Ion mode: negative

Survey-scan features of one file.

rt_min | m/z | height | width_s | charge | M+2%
1.09 | 132.867 | 1.4e1 | 6 | - | -
1.10 | 261.064 | 7.1e0 | 5 | - | -
1.11 | 388.038 | 2.8e1 | 10 | - | -
1.12 | 134.866 | 1.8e1 | 7 | - | -
1.12 | 103.918 | 9.1e0 | 3 | - | -
1.12 | 145.059 | 8.6e0 | 4 | - | -
1.13 | 294.936 | 1.1e1 | 3 | - | -
1.13 | 189.007 | 1.0e1 | 3 | - | -
1.14 | 322.855 | 1.3e1 | 3 | - | -
1.14 | 111.006 | 6.1e0 | 5 | - | -
1.15 | 601.123 | 3.3e1 | 7 | - | -
1.15 | 323.890 | 2.7e1 | 8 | - | -
1.17 | 389.004 | 9.1e0 | 5 | - | -
1.17 | 167.878 | 5.1e0 | 5 | - | -
1.18 | 112.989 | 1.9e1 | 5 | - | -
1.18 | 101.019 | 5.6e0 | 3 | - | -
1.18 | 267.071 | 4.1e0 | 4 | - | -
1.19 | 371.936 | 1.3e1 | 7 | - | -
1.19 | 412.912 | 8.1e0 | 4 | - | -
1.19 | 103.922 | 8.1e0 | 3 | - | -
1.21 | 116.927 | 1.9e1 | 7 | - | -
1.21 | 509.907 | 3.0e0 | 5 | - | -
1.22 | 399.944 | 2.5e1 | 4 | - | -
1.22 | 457.953 | 2.1e1 | 5 | - | -
1.22 | 230.953 | 1.2e1 | 4 | - | -
1.22 | 145.931 | 4.8e0 | 5 | - | -
1.23 | 112.986 | 1.7e1 | 3 | - | -
1.23 | 173.007 | 1.7e1 | 4 | - | -
1.23 | 160.004 | 8.1e0 | 4 | - | -
1.24 | 644.166 | 1.3e1 | 8 | - | -
1.24 | 546.866 | 1.2e1 | 4 | - | -
1.24 | 132.866 | 8.1e0 | 4 | - | -
1.25 | 338.063 | 1.0e1 | 3 | - | -
1.25 | 273.084 | 7.1e0 | 5 | - | -
1.25 | 628.904 | 5.1e0 | 4 | - | -
1.26 | 210.084 | 1.4e1 | 8 | - | -
1.28 | 330.970 | 5.1e0 | 4 | - | -
1.29 | 1002.233 | 8.1e0 | 3 | - | -
1.30 | 362.023 | 2.8e1 | 4 | - | -
1.30 | 781.225 | 2.7e1 | 3 | - | -
1.30 | 531.916 | 1.4e1 | 6 | - | -
1.31 | 163.062 | 1.4e1 | 5 | - | -
1.31 | 101.027 | 9.1e0 | 3 | - | -
1.32 | 128.035 | 2.7e1 | 3 | - | -
1.33 | 455.985 | 3.0e1 | 4 | - | -
1.34 | 687.075 | 1.5e1 | 3 | - | -
1.34 | 116.926 | 9.0e0 | 6 | - | -
1.34 | 855.110 | 2.0e1 | 4 | - | -
1.34 | 744.034 | 1.1e1 | 5 | - | -
1.35 | 486.017 | 2.7e1 | 2 | - | -
1.35 | 226.880 | 2.2e1 | 4 | - | -
1.35 | 1054.167 | 1.5e1 | 3 | - | -
1.36 | 179.994 | 2.3e1 | 4 | - | -
1.36 | 410.937 | 2.2e1 | 9 | - | -
1.36 | 1115.052 | 1.9e1 | 3 | - | -
1.37 | 820.158 | 2.2e1 | 5 | - | -
1.37 | 661.051 | 2.1e1 | 6 | - | -
1.37 | 509.912 | 1.5e1 | 4 | - | -
1.38 | 767.975 | 3.2e1 | 5 | - | -
1.38 | 168.891 | 2.6e1 | 4 | - | -
1.38 | 1128.017 | 2.5e1 | 8 | - | -
1.38 | 807.921 | 2.1e1 | 6 | - | -
1.38 | 890.955 | 1.7e1 | 7 | - | -
1.38 | 458.952 | 1.7e1 | 4 | - | -
1.38 | 734.072 | 9.1e0 | 3 | - | -
1.39 | 1100.065 | 4.1e1 | 7 | - | -
1.39 | 1116.042 | 2.9e1 | 4 | - | -
1.39 | 261.010 | 1.5e1 | 4 | - | -
1.39 | 920.847 | 9.1e0 | 3 | - | -
1.40 | 227.024 | 3.7e1 | 4 | - | -
1.40 | 241.003 | 3.5e1 | 6 | - | -
1.40 | 870.929 | 3.4e1 | 5 | - | -
1.40 | 692.015 | 3.0e1 | 8 | - | -
1.40 | 774.969 | 3.0e1 | 6 | - | -
1.40 | 278.072 | 3.0e1 | 5 | - | -
1.40 | 606.872 | 3.0e1 | 8 | - | -
1.40 | 762.111 | 2.7e1 | 6 | - | -
1.40 | 1527.013 | 2.3e1 | 3 | - | -
1.40 | 1102.043 | 1.3e1 | 6 | - | -
1.40 | 1166.970 | 1.3e1 | 4 | - | -
1.40 | 777.002 | 1.1e1 | 5 | - | -
1.40 | 195.975 | 3.5e1 | 8 | - | -
1.40 | 459.948 | 1.1e1 | 4 | - | -
1.40 | 748.052 | 7.1e0 | 4 | - | -
1.41 | 849.916 | 1.4e1 | 6 | - | -
1.41 | 1227.957 | 1.0e1 | 6 | - | -
1.41 | 428.000 | 9.8e0 | 4 | - | -
1.41 | 101.024 | 8.1e0 | 5 | - | -
1.41 | 359.132 | 7.1e0 | 4 | - | -
1.42 | 870.946 | 4.1e1 | 11 | - | -
1.42 | 607.892 | 3.8e1 | 9 | - | -
1.42 | 1136.009 | 3.0e1 | 6 | - | -
1.42 | 817.987 | 2.8e1 | 8 | - | -
1.42 | 1081.061 | 1.9e1 | 6 | - | -
1.42 | 1162.062 | 1.3e1 | 3 | - | -
1.42 | 128.932 | 9.1e0 | 6 | - | -
1.42 | 556.927 | 9.1e0 | 5 | - | -
1.43 | 1439.097 | 1.8e1 | 6 | - | -
1.43 | 778.981 | 1.7e1 | 7 | - | -
1.43 | 184.871 | 7.1e0 | 5 | - | -
1.44 | 152.897 | 2.3e1 | 6 | - | -
1.44 | 276.987 | 1.7e1 | 5 | - | -
1.45 | 638.096 | 3.8e1 | 6 | - | -
1.45 | 1082.075 | 2.3e1 | 3 | - | -
1.45 | 555.928 | 2.1e1 | 4 | - | -
1.45 | 1429.197 | 1.8e1 | 5 | - | -
1.45 | 455.987 | 4.1e1 | 6 | - | -
1.45 | 1384.165 | 3.6e1 | 5 | 1 | -
1.45 | 1438.099 | 2.9e1 | 9 | - | -
1.45 | 1212.988 | 1.0e1 | 5 | - | -
1.45 | 814.999 | 8.1e0 | 4 | - | -
1.46 | 1436.078 | 3.3e1 | 6 | - | -
1.46 | 697.103 | 2.1e1 | 7 | - | -
1.46 | 723.055 | 1.7e1 | 4 | - | -
1.47 | 1384.142 | 3.5e1 | 7 | - | -
1.47 | 816.972 | 3.0e1 | 8 | - | -
1.47 | 179.048 | 2.9e1 | 7 | - | -
1.47 | 1079.060 | 2.8e1 | 3 | - | -
1.47 | 1048.104 | 1.8e1 | 5 | 1 | -
1.47 | 970.144 | 1.7e1 | 3 | - | -
1.47 | 1054.146 | 1.7e1 | 5 | - | -
1.47 | 1441.082 | 1.6e1 | 4 | - | -
1.47 | 1744.189 | 1.5e1 | 5 | - | -
1.47 | 840.107 | 1.4e1 | 5 | - | -
1.47 | 273.089 | 1.1e1 | 4 | - | -
1.48 | 128.035 | 3.3e1 | 8 | - | -
1.48 | 241.008 | 2.3e1 | 3 | - | -
1.48 | 853.924 | 2.0e1 | 4 | - | -
1.48 | 452.947 | 1.9e1 | 4 | - | -
1.48 | 787.013 | 1.7e1 | 5 | - | -
1.48 | 160.003 | 1.6e1 | 6 | - | -
1.48 | 1160.077 | 1.4e1 | 4 | - | -
1.48 | 1062.082 | 1.4e1 | 4 | - | -
1.48 | 837.965 | 9.1e0 | 4 | - | -
1.49 | 143.046 | 3.7e1 | 6 | - | -
1.49 | 1436.103 | 2.6e1 | 4 | - | -
1.49 | 527.969 | 2.3e1 | 6 | - | -
1.49 | 818.984 | 2.0e1 | 7 | - | -
1.49 | 540.902 | 1.7e1 | 5 | - | -
1.50 | 344.031 | 3.4e1 | 5 | - | -
1.50 | 689.070 | 3.3e1 | 4 | - | -
1.50 | 1382.141 | 1.5e1 | 8 | - | -
1.50 | 459.962 | 1.4e1 | 4 | - | -
1.50 | 183.016 | 1.4e1 | 18 | - | -
1.51 | 455.995 | 3.5e1 | 4 | - | -
1.51 | 1198.161 | 2.4e1 | 11 | - | -
1.51 | 1200.181 | 1.6e1 | 4 | - | -
1.51 | 330.981 | 1.4e1 | 8 | - | -
1.53 | 871.929 | 1.3e1 | 3 | - | -
1.54 | 399.997 | 2.4e1 | 4 | - | -
1.54 | 402.949 | 1.0e1 | 4 | - | -
1.55 | 541.065 | 2.9e1 | 4 | - | -
1.55 | 793.023 | 1.0e1 | 4 | - | -
1.55 | 1074.047 | 9.1e0 | 4 | - | -
1.56 | 359.767 | 1.9e1 | 3 | - | -
1.56 | 1059.118 | 1.8e1 | 5 | - | -
1.56 | 1154.009 | 3.3e1 | 10 | - | -
1.56 | 693.008 | 1.7e1 | 3 | - | -
1.56 | 485.919 | 1.5e1 | 9 | - | -
1.56 | 101.023 | 9.1e0 | 4 | - | -
1.56 | 430.943 | 8.9e0 | 4 | - | -
1.56 | 246.852 | 8.1e0 | 3 | - | -
1.57 | 688.033 | 1.3e1 | 5 | - | -
1.57 | 662.092 | 1.2e1 | 3 | - | -
1.57 | 116.925 | 1.1e1 | 6 | - | -
1.58 | 661.055 | 2.7e1 | 6 | - | -
1.58 | 900.142 | 9.1e0 | 3 | - | -
1.59 | 606.886 | 2.8e1 | 4 | - | -
1.60 | 346.816 | 2.4e1 | 5 | - | -
1.60 | 760.030 | 2.2e1 | 2 | - | -
1.60 | 799.019 | 1.9e1 | 4 | - | -
1.60 | 429.957 | 1.0e1 | 5 | - | -
1.61 | 101.020 | 1.3e1 | 4 | - | -
1.61 | 1142.015 | 1.2e1 | 5 | - | -
1.61 | 184.870 | 1.1e1 | 5 | - | -
1.61 | 1155.009 | 9.8e0 | 6 | - | -
1.62 | 1138.016 | 3.4e1 | 11 | - | -
1.62 | 1380.158 | 1.3e1 | 4 | - | -
1.62 | 660.788 | 8.1e0 | 4 | - | -
1.62 | 721.052 | 1.9e1 | 4 | - | -
1.62 | 134.975 | 1.6e1 | 4 | - | -
1.63 | 836.982 | 2.4e1 | 6 | - | -
1.63 | 118.015 | 1.3e1 | 9 | - | -
1.63 | 1329.256 | 8.1e0 | 4 | - | -
1.63 | 588.859 | 6.1e0 | 3 | - | -
1.64 | 851.932 | 3.3e1 | 5 | 1 | -
1.64 | 1127.007 | 3.0e1 | 3 | - | -
1.64 | 390.025 | 2.5e1 | 10 | - | -
1.64 | 1166.967 | 1.9e1 | 5 | - | -
1.64 | 359.618 | 1.9e1 | 9 | - | -
1.64 | 1531.011 | 1.3e1 | 4 | - | -
1.65 | 356.983 | 2.4e1 | 7 | - | -
1.65 | 1093.120 | 2.4e1 | 10 | - | -
1.65 | 1528.003 | 2.3e1 | 8 | - | -
1.65 | 1461.089 | 2.3e1 | 5 | - | -
1.65 | 360.692 | 9.1e0 | 4 | - | -
1.66 | 359.773 | 3.1e1 | 7 | - | -
1.66 | 455.994 | 2.6e1 | 4 | - | -
1.66 | 744.020 | 2.5e1 | 5 | - | -
1.66 | 168.889 | 2.5e1 | 10 | - | -
